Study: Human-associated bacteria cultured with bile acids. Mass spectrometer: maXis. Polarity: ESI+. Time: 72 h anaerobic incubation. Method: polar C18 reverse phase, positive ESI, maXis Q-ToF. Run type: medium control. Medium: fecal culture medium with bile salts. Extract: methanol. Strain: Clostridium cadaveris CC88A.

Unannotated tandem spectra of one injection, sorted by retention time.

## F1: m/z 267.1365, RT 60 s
252.0974	7
240.1456	4
233.1650	4
226.1303	6
224.1020	11
218.0790	5
215.1194	5
206.1005	12
204.1355	4
202.1158	5
201.1341	17
200.1115	4
186.1418	5
185.0340	5
183.0008	4
163.0873	5
155.0879	5
154.0941	6
142.0328	16
140.0879	5
138.0429	4
136.0749	7
132.0800	7
132.0104	14
125.0807	4
123.0455	7
120.0818	100
110.0724	17
98.0619	4
95.0594	10
91.0600	6
86.0999	5
86.0093	6
84.0822	17
84.0473	5
82.0688	5

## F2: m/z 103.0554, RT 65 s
103.0559	39
96.0527	4
95.0522	34
83.0135	3
81.0354	8
78.0420	4
77.0853	3
77.0401	100
76.0332	3
75.0234	2

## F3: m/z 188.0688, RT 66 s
186.0592	6
160.0795	7
143.8661	7
137.9893	10
132.1049	4
124.0894	8
118.9468	16
115.0587	10
114.0424	6
101.9436	6
100.9437	13
98.0601	26
90.9473	6
87.1003	6
86.0968	100
86.0673	6
86.0055	6
85.0664	15
82.0676	7

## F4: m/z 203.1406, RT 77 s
184.0044	3
177.9576	3
175.9839	2
174.1178	3
158.0958	2
153.8673	4
150.0663	3
143.0634	3
141.9552	3
141.0985	4
132.1034	20
131.9755	4
130.9626	2
130.0837	2
128.9858	3
124.0607	2
122.0622	3
121.0099	3
120.9550	2
120.0825	5
113.1209	4
112.0886	2
110.9751	2
110.0776	4
105.0051	3
100.0247	7
98.9386	3
94.0183	2
89.9406	2
87.0999	4
87.0467	3
86.0983	100
85.0851	3
85.0307	3
84.0831	12
82.0094	2

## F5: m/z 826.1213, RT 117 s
821.2998	3
730.2858	3
698.8737	4
697.9872	3
697.7045	4
674.3586	3
669.3112	4
639.4500	4
624.0331	6
623.0262	23
622.1835	3
622.0281	100
621.9720	3
614.6589	3
613.0660	3
581.1255	3
579.0889	3
527.5107	3
510.1922	3
502.2272	3
485.9557	4
472.1993	3
460.1553	5
422.6714	3
380.4605	3
372.1089	3
360.9540	3
356.2054	4
262.0977	5
206.1017	4
205.0983	16
189.0794	3
188.0742	27
173.0968	3
170.0790	4
87.0586	5

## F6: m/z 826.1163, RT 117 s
818.5637	3
778.1498	3
760.7439	3
694.8008	2
683.0911	3
679.1532	3
671.4556	3
639.2990	3
629.5448	3
627.2736	3
624.0383	2
623.0320	14
622.0317	100
614.0157	4
593.2827	3
581.3081	3
561.1293	3
544.2453	3
521.5908	4
491.7713	3
481.9157	3
471.0713	4
462.0562	2
392.0386	5
281.1432	2
244.0950	3
237.0480	3
208.0016	3
205.0980	10
189.0734	7
188.0725	35
152.0545	3
146.0598	11
136.0649	3
98.9883	4
91.0412	4

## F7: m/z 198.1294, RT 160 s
194.9923	5
174.9872	5
167.9966	4
158.0972	4
156.9670	4
152.1114	5
150.0855	5
144.9711	3
140.9989	5
138.9688	7
131.0544	3
128.9524	8
126.1266	6
122.9502	4
121.1059	5
114.0224	6
107.0476	4
100.0758	7
98.9884	5
98.0592	11
97.0531	5
92.0585	14
91.1000	3
91.0561	100
84.9620	4
83.9294	8
79.0522	4

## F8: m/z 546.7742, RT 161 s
529.2665	6
496.2780	3
485.2347	3
484.2317	4
462.2328	5
446.2240	6
444.2196	3
428.2112	3
415.2329	8
410.2049	3
388.1882	4
350.1879	3
331.2037	4
327.1665	3
325.6678	3
318.1808	9
249.1620	3
229.1544	2
218.0819	3
217.0830	7
211.1460	8
205.0990	38
189.0776	7
188.0721	100
183.1506	20
160.0927	4
159.0933	21
146.0627	10
144.0824	4
136.0773	3
132.0820	4
129.1034	22
110.0724	3
104.0526	5
86.0991	4
84.0811	11

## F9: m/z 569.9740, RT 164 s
554.2075	22
535.3106	21
514.5881	17
484.2797	20
472.2369	15
442.9142	16
431.1949	19
415.2412	16
397.1363	16
324.1477	16
318.1825	17
313.1889	18
270.1831	21
248.0345	15
247.1436	54
244.0910	21
240.1328	16
229.1548	41
221.1549	16
219.1502	100
217.1345	46
215.1316	22
213.1225	16
201.1267	22
199.1076	21
189.0893	24
186.1261	37
183.1509	38
169.0990	31
155.0807	17
136.0795	25
133.0588	24
129.1014	16
121.0867	29
120.0819	89
110.0745	28

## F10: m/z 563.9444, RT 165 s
514.7538	16
505.7286	14
501.2919	16
493.6714	15
475.9178	15
417.0559	14
404.9437	18
396.6526	15
373.7273	14
362.0114	15
302.1503	14
263.1411	26
244.1125	13
236.1468	16
235.1812	17
221.1021	17
219.0246	13
211.1455	18
206.1073	16
205.1025	39
204.1449	16
197.1301	14
189.0735	25
188.0716	100
183.1449	24
181.0989	40
166.0867	20
159.0927	30
154.9976	16
143.1172	29
140.1063	15
136.0794	16
120.0819	32
115.0847	15
86.0992	30
84.0458	13

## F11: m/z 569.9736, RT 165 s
568.2897	13
567.2706	18
565.2996	22
470.1208	17
463.1846	13
461.2592	13
427.2585	16
422.2844	17
337.6998	17
318.1809	15
268.1656	33
248.1503	24
247.1454	33
245.1321	16
243.1342	19
229.1187	15
227.1077	16
219.1504	100
217.1363	45
216.1033	13
214.1622	14
201.1246	20
199.1060	43
188.0707	18
186.1231	13
185.1705	17
183.1520	22
169.0977	62
168.0834	16
159.0966	25
141.1036	15
132.1018	14
129.1091	13
120.0816	36
116.0722	15
86.0987	13

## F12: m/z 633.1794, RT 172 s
633.1783	100
631.1553	2
629.3146	2
511.2491	1
503.0929	2
487.1150	2
484.1135	4
483.1123	9
476.1078	2
419.0687	3
397.2097	2
395.0676	3
377.0545	4
359.0471	3
341.0391	3
337.0478	2
332.1073	2
331.1004	15
326.0765	2
325.0686	8
305.0954	2
304.0933	3
303.0878	13
285.1374	1
284.1276	3
199.1055	2
195.0333	2
181.0633	1
177.0559	3
159.0925	2
155.0829	3
153.0202	3
129.1014	2
120.0801	3
104.0564	1
86.0974	3

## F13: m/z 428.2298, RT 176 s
428.2336	100
425.2039	11
407.6974	12
383.7140	13
381.1221	13
371.2640	12
360.1154	11
331.0464	11
318.1810	11
298.1313	15
285.0760	11
282.9884	14
281.1170	11
270.1965	11
268.9483	10
266.1600	12
266.1037	13
259.1155	11
244.1792	13
235.1061	11
174.1609	13
171.0019	11
166.0851	15
164.8597	15
159.0766	11
156.1214	10
147.1057	12
140.1060	12
136.0646	12
129.1054	23
128.1070	11
116.0695	11
110.0725	13
97.0530	10
93.0739	15
86.0962	19

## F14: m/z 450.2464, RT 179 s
450.2444	100
448.2331	10
447.7362	9
411.3519	9
387.8326	8
372.1776	13
357.2163	9
344.7930	10
343.3787	10
342.1897	9
312.1647	11
309.1676	10
295.0762	9
293.0017	9
281.0272	11
273.1283	8
272.1115	9
263.1234	9
250.1228	9
244.0981	11
240.1235	9
219.0293	10
201.1271	12
192.9928	10
181.0986	11
177.1074	11
171.1466	8
169.1065	9
163.0902	8
143.1162	11
120.0795	14
112.0859	8
100.0378	10
89.0624	12
86.0986	22
84.0797	9

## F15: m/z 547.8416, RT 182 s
546.2806	13
507.2582	12
502.3434	13
478.2702	13
474.5627	14
452.8323	12
432.7645	15
392.1350	13
378.2374	14
377.7197	13
376.7173	100
376.2170	28
363.2135	17
362.7285	26
362.2122	14
360.0840	15
353.2458	14
336.2108	12
328.1882	15
327.6801	19
313.6963	29
283.1262	13
263.1472	24
233.1728	14
231.1728	42
211.1523	21
209.1299	21
206.9386	15
204.1420	14
197.1221	14
183.1519	21
159.0636	15
120.0862	19
118.0878	16
86.0981	68
82.0113	17

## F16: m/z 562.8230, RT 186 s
560.7853	18
484.3298	18
471.0039	19
466.1468	17
450.9340	17
446.9890	16
428.2934	18
422.6504	19
422.2289	25
405.7229	19
404.9505	19
400.8942	22
396.4516	19
381.2077	24
362.9545	17
357.1800	16
355.0302	16
344.1808	100
342.9098	16
342.1744	21
327.1030	16
292.6806	19
278.1717	27
228.1075	22
227.1067	54
226.0807	23
214.1459	31
211.1550	18
199.1073	28
197.1005	16
171.1519	51
159.0934	17
141.1063	23
126.0532	18
120.0815	26
97.0885	19

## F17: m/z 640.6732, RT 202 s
621.3204	12
610.3300	12
602.0062	13
590.2709	13
587.2134	18
557.4435	12
527.2632	13
525.9252	13
522.2549	11
521.9266	19
519.3010	11
516.9765	10
505.5372	15
488.8765	11
479.2947	14
472.2330	16
470.2485	12
466.8109	15
431.9348	14
430.1087	11
359.0508	14
355.1599	16
335.0726	16
334.0612	21
333.0655	100
292.1288	13
277.1159	12
270.0379	18
268.0981	11
267.1799	13
245.1247	14
242.1373	12
235.1048	11
209.7683	11
181.0959	12
121.0841	10

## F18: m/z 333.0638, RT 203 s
333.0686	100
330.2372	5
328.9339	7
327.8305	7
313.1097	7
312.9077	10
306.9049	15
299.1036	10
294.8961	4
292.8952	9
292.0958	7
285.1101	8
282.1992	9
277.1094	6
271.0486	5
259.8256	7
257.9155	6
256.2053	7
244.9274	10
241.0845	7
238.8965	7
232.9290	7
213.1614	7
193.0853	12
187.0294	6
181.9424	10
156.0087	9
142.0864	6
136.0085	11
130.0662	19
112.0881	8
108.0418	7
105.0481	9
97.9921	7
95.0839	8

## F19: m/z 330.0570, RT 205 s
330.0571	43
328.2042	24
314.1411	33
311.0791	100
295.0068	40
293.1834	28
292.9209	23
292.0336	19
288.0564	26
268.9536	30
264.8497	27
261.0547	27
245.1018	22
231.9998	19
226.1155	27
220.0255	23
215.9927	51
213.0696	19
212.0685	30
211.8767	23
199.0296	27
193.0164	23
183.1532	31
176.9571	30
163.0912	17
156.0150	57
129.1037	27
127.0510	32
91.0583	36

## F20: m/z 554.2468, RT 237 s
554.2469	100
551.3149	3
538.2334	4
536.2440	5
518.8182	3
518.2348	6
499.2520	2
496.5804	2
491.1029	3
468.7476	2
439.9548	3
438.2288	3
433.0934	4
415.8118	3
398.8242	2
392.9476	3
363.2090	3
350.9348	2
347.7926	2
339.1615	3
327.1682	3
326.1725	3
321.0943	2
293.2089	3
285.0779	3
254.0747	3
251.1545	3
236.1091	2
230.1172	5
168.0777	3
140.9610	3
104.1027	3
102.0588	4
94.9995	3
88.0397	3
84.0799	2

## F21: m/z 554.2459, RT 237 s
554.2461	100
551.8260	2
539.2145	2
538.2376	8
537.2401	3
536.2402	11
536.1932	2
518.2196	3
503.3507	3
500.2166	3
493.7380	2
466.5297	2
442.0829	3
422.2617	3
416.9257	2
413.2707	2
411.2758	3
409.2216	2
395.2510	2
390.1702	2
357.0441	2
350.8988	2
326.8953	3
318.9140	2
314.6727	3
308.8942	2
296.1947	3
270.1948	2
253.1622	2
213.1641	2
212.1336	3
183.1084	2
171.1142	3
152.9766	2
149.0992	2
120.0044	3

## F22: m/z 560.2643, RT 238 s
560.2640	100
558.2462	2
556.2790	1
524.2300	3
522.2346	2
516.7846	2
508.3381	4
507.2508	2
506.2349	7
504.1743	2
499.9573	4
481.2226	2
458.9315	3
458.3088	2
455.2830	2
453.1737	2
440.1943	2
425.0776	2
366.8365	2
360.2375	3
357.2218	5
319.2418	6
310.1436	3
304.8709	3
291.1602	2
272.1090	3
200.1850	2
197.1329	2
196.9033	3
184.0733	2
162.9187	3
144.0822	4

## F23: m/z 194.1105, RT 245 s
171.0096	6
151.9375	5
147.0181	17
145.0383	7
137.0487	5
136.9295	6
135.0453	100
107.0507	33
95.0489	7
81.0728	10
80.9928	7
79.0574	8
77.0398	6

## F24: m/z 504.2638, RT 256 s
504.2648	100
487.2484	11
486.2491	6
479.2199	4
470.2603	3
468.2455	14
459.2558	5
429.7170	5
425.2522	4
418.0270	3
413.1868	6
388.9514	6
380.7996	6
309.1931	7
293.1435	6
289.0090	4
270.8251	5
258.8471	5
188.9232	7
182.0334	6
166.9451	7
165.0978	9
162.9712	5
144.0665	6
137.0618	5
126.0900	7
90.9774	4

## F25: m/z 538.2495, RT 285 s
538.2486	100
521.2285	13
520.2477	29
520.1994	4
509.0139	6
503.1861	6
479.1645	6
468.2345	5
455.1851	6
450.8406	5
444.8354	5
442.3159	5
438.8149	7
425.7747	8
421.7461	5
417.0179	5
412.8299	4
409.0503	4
408.0675	8
377.0939	11
362.8068	8
336.9359	7
324.8859	7
308.0723	8
262.9216	6
250.1734	7
233.1586	6
231.9937	7
194.9310	11
181.1084	6
142.9410	10
132.0155	8

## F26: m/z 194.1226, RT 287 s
194.1187	13
136.0094	9
135.0456	100
107.8697	5
107.0504	73
105.0731	16
102.9717	16
98.9870	8
97.9908	17

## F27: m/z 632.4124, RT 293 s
485.2703	1
484.2635	1
483.2634	7
467.2584	2
466.2549	7
465.2525	25
451.2300	1
448.2449	4
447.2424	14
437.2765	2
432.2836	3
431.2773	16
429.2344	2
428.7690	1
428.2659	2
419.7700	2
410.7616	2
410.2565	2
401.2527	1
375.2809	1
374.2787	8
373.2750	25
357.2718	4
356.2679	25
355.2645	100
338.2547	1
337.2530	5
320.2492	1
319.2426	3
259.1726	1
245.1596	2
213.1656	2

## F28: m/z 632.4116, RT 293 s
484.2627	2
483.2631	7
467.2610	2
466.2585	9
465.2529	31
448.2473	6
447.2432	20
432.2814	2
431.2780	11
429.2316	2
428.7740	2
428.2691	2
419.7633	2
410.7607	1
410.2610	2
401.2549	2
375.2809	1
374.2781	6
373.2751	14
358.2780	1
357.2707	3
356.2675	29
355.2642	100
338.2593	1
337.2544	4
319.2447	2
273.1903	1
261.1860	1
259.1688	1
245.1569	3
213.1684	1
199.1514	2
159.1161	2
147.1192	1

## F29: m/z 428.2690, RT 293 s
412.2198	1
411.2229	5
393.2140	2
374.2758	2
373.2735	4
357.2708	5
356.2678	28
355.2641	100
338.2556	2
337.2538	3
319.2423	2
273.1880	2
261.1856	2
259.1701	2
255.2083	1
247.1737	2
245.1537	5
241.1968	2
227.1806	3
227.1429	2
213.1651	4
211.1491	1
209.1330	1
199.1513	2
185.1348	2
161.1319	2
159.1173	2
147.1191	2
145.1034	2
133.1013	2
119.0854	1
109.1021	1
107.0880	1
95.0879	2

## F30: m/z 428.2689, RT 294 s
413.2305	1
412.2283	2
411.2236	5
393.2069	1
377.2448	1
373.2735	5
357.2685	3
356.2679	30
355.2638	100
338.2554	1
337.2527	4
319.2422	3
273.1875	1
261.1854	2
259.1706	2
254.2050	2
247.1711	2
245.1557	4
241.1971	2
227.1794	3
227.1432	2
225.1612	1
215.1745	1
213.1646	2
209.1332	1
207.1392	1
199.1508	4
193.1247	1
187.1512	1
181.1245	1
173.1369	2
161.1329	2
159.1214	1
147.1204	2
123.1193	2
107.0859	2

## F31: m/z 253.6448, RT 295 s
242.1324	16
239.1799	27
233.1314	34
227.0369	11
226.1706	12
224.1259	100
222.0692	9
220.0315	11
215.0663	11
210.1052	11
206.1190	12
199.1473	12
197.0020	13
196.0967	33
185.0269	10
182.1082	10
181.0904	11
179.0885	12
175.0292	10
173.1335	19
166.0805	14
159.0001	11
153.0559	12
151.1496	11
149.0370	14
147.1155	12
142.0756	11
139.0755	10
135.1178	10
135.0680	11
124.1274	11
116.0315	13
109.1060	13
93.0724	9
81.0679	32

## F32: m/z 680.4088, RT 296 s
651.8834	4
642.3818	7
641.2673	3
632.9359	6
632.4130	6
624.9316	3
623.9026	3
605.3871	3
581.2771	3
577.2213	3
547.2051	3
501.3013	3
485.2816	3
468.2590	3
467.2504	5
465.2558	8
456.2372	4
448.2444	3
447.2410	9
446.2604	3
438.2694	3
437.2699	5
437.2289	3
428.7563	5
419.2475	3
410.7621	4
410.2758	3
391.2821	4
374.2816	7
373.2715	24
357.2699	6
356.2701	17
355.2635	100
337.2537	5
245.1557	5
213.1603	3

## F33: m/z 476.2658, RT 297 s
473.3021	6
467.2610	10
466.2570	13
465.2500	69
459.1432	4
454.2669	5
453.2582	6
449.2509	4
448.2413	10
447.2438	37
439.2647	4
437.2435	4
433.2864	4
432.2791	20
432.1398	4
431.2749	4
429.1694	4
419.2549	7
417.2404	5
401.2690	5
397.2426	4
393.3011	5
384.2237	6
357.2718	5
356.2664	20
355.2625	100
337.2523	7
320.2469	4
319.2454	4
282.1822	4
246.1534	6
245.1552	4
220.1649	6
213.1626	7
201.1814	4
159.1167	7

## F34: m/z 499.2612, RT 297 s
489.2718	5
472.2479	5
471.2643	11
466.2545	4
465.2478	7
454.2591	44
453.2621	100
448.2162	6
447.2527	4
444.2032	5
438.7307	7
436.2378	5
435.2547	19
431.7488	5
417.2326	5
409.1859	6
408.2003	5
402.1977	8
382.6758	8
376.2456	5
372.2209	6
348.1549	6
341.1752	10
335.9907	5
334.9916	5
329.1175	7
311.1403	5
298.9966	6
285.1165	6
283.0890	5
257.1177	5
247.1673	4
245.1629	9
231.1801	7
183.0898	5
158.9689	5

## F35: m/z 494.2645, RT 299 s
483.2643	15
474.2192	10
467.2569	9
466.2552	24
465.2522	100
464.9741	6
458.2514	10
453.2568	30
448.2814	10
448.2324	14
447.2398	99
439.2399	6
432.2785	14
431.2702	13
430.2399	10
429.2323	24
427.2123	6
425.2523	7
417.2335	6
412.2314	6
411.2255	9
409.2792	6
393.2011	5
392.1996	7
355.2702	9
346.1543	8
318.8822	7
268.0822	8
254.9142	6
254.1987	5
220.9347	6
213.1732	5
185.1273	5
180.0131	6
148.1219	6
110.0722	7

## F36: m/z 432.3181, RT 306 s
426.6831	46
398.0436	48
359.1188	40
354.8699	47
340.2690	49
339.2627	100
332.2234	71
321.2621	64
297.2711	44
288.9213	60
270.8814	40
267.9099	46
246.1321	77
232.9318	42
229.1635	40
227.1939	67
226.9616	51
220.8777	46
215.1803	46
213.1671	80
211.1506	86
203.1440	46
175.1136	88
172.9316	64
163.1515	50
159.1166	54
158.9628	41
158.0819	91
157.1008	40
135.1187	59
121.1006	49
110.9775	50
107.0847	41
106.0728	43
90.9786	59
81.0716	47

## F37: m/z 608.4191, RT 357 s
608.4142	2
468.2735	3
467.2687	16
450.2613	8
449.2574	26
432.2487	3
431.2437	18
421.2808	3
413.2368	2
412.7742	2
412.2770	4
394.2690	3
359.2823	5
358.2830	34
357.2806	100
339.2693	4
322.2621	3
321.2509	2
275.1999	4
263.2013	3
261.1887	2
247.1710	5
243.2142	3
229.1960	2
223.1720	3
221.1549	2
215.1782	4
201.1641	2
195.1421	3
181.1229	2
177.1627	2
175.1494	3
163.1463	2
147.1158	2
121.1006	2
109.1021	2

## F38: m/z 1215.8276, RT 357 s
830.5574	3
829.5552	18
827.5305	1
826.5463	3
825.5433	14
824.5425	51
823.5389	100
449.2571	1
437.2660	13
432.2558	1
431.2576	5

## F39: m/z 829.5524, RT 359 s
829.5593	11
826.6416	3
825.5521	2
776.5226	2
757.5096	4
750.3266	2
717.2923	2
649.3306	1
629.8185	2
627.3942	2
558.2947	2
491.2785	2
468.2910	2
455.2747	3
447.1723	1
444.8421	2
441.2783	2
439.2696	4
438.2671	36
438.1958	8
437.2630	100
437.1918	35
437.0260	2
436.2996	2
417.2957	3
416.2873	4
415.2830	18
357.2796	8
350.0479	2
229.1554	2
227.1000	2
195.1414	2
189.1685	1
184.0738	7
146.9862	2
82.9393	2

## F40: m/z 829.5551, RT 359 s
829.5569	36
827.5215	5
826.5340	3
825.5460	5
760.5030	2
759.5284	2
712.7612	2
675.8488	2
635.8472	2
623.2803	3
620.8771	3
569.8312	3
478.2695	2
456.2738	2
455.2683	5
454.4803	3
451.2802	3
450.2633	2
443.3348	4
439.2729	3
438.2658	42
438.2012	8
437.2644	100
437.1931	35
435.3243	3
435.2566	2
434.2506	3
433.2634	5
416.2782	6
415.2809	8
381.7514	2
367.1861	2
365.2452	2
217.1353	3
207.1381	2
184.0772	6
